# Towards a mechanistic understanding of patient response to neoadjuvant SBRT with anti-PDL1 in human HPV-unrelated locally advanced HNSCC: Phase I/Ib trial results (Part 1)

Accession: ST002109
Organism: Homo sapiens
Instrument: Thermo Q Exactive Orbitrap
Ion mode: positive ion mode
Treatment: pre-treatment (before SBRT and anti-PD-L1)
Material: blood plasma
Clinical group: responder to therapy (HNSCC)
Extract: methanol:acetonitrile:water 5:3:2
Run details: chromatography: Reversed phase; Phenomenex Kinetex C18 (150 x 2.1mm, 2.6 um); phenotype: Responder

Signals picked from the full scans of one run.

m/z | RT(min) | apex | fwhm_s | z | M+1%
277.019 | 0.66 | 1.3e5 | 2 | - | -
246.090 | 0.66 | 1.3e5 | 4 | - | -
141.959 | 0.66 | 1.2e5 | 3 | - | -
170.118 | 0.66 | 1.2e5 | 5 | - | -
201.073 | 0.66 | 1.2e5 | 1 | - | -
115.076 | 0.66 | 1.1e5 | 6 | - | -
370.052 | 0.66 | 9.4e4 | 2 | - | -
100.113 | 0.66 | 8.9e4 | 3 | - | -
124.076 | 0.66 | 8.7e4 | 61 | - | -
156.027 | 0.66 | 2.1e5 | 3 | - | -
257.074 | 0.66 | 1.8e5 | 3 | - | -
209.092 | 0.66 | 1.8e5 | 2 | - | -
97.534 | 0.66 | 1.7e5 | 2 | - | -
234.024 | 0.66 | 1.6e5 | 2 | - | -
178.134 | 0.66 | 1.6e5 | 3 | - | -
188.035 | 0.66 | 1.5e5 | 2 | - | -
332.959 | 0.66 | 1.5e5 | 4 | - | -
152.071 | 0.66 | 1.5e5 | 67 | - | -
98.513 | 0.66 | 1.5e5 | 5 | - | -
181.008 | 0.66 | 1.5e5 | 3 | - | -
149.060 | 0.66 | 1.4e5 | 3 | - | -
508.188 | 0.66 | 1.4e5 | 3 | - | -
582.207 | 0.66 | 1.3e5 | 3 | - | -
158.081 | 0.66 | 1.2e5 | 68 | - | -
283.027 | 0.66 | 1.0e5 | 2 | - | -
110.020 | 0.67 | 2.7e5 | 3 | - | -
158.003 | 0.67 | 1.8e5 | 3 | - | -
158.012 | 0.67 | 1.5e5 | 2 | - | -
380.970 | 0.67 | 1.4e5 | 2 | - | -
258.865 | 0.67 | 1.4e5 | 2 | - | -
181.026 | 0.67 | 1.2e5 | 6 | - | -
381.004 | 0.67 | 1.2e5 | 2 | - | -
518.238 | 0.67 | 1.2e5 | 3 | - | -
127.075 | 0.67 | 8.3e4 | 5 | - | -
185.128 | 0.67 | 7.4e4 | 2 | - | -
238.862 | 0.68 | 1.2e5 | 2 | - | -
224.885 | 0.68 | 1.1e5 | 2 | - | -
111.021 | 0.68 | 1.1e5 | 3 | - | -
338.985 | 0.68 | 8.9e4 | 2 | - | -
227.064 | 0.68 | 8.8e4 | 3 | - | -
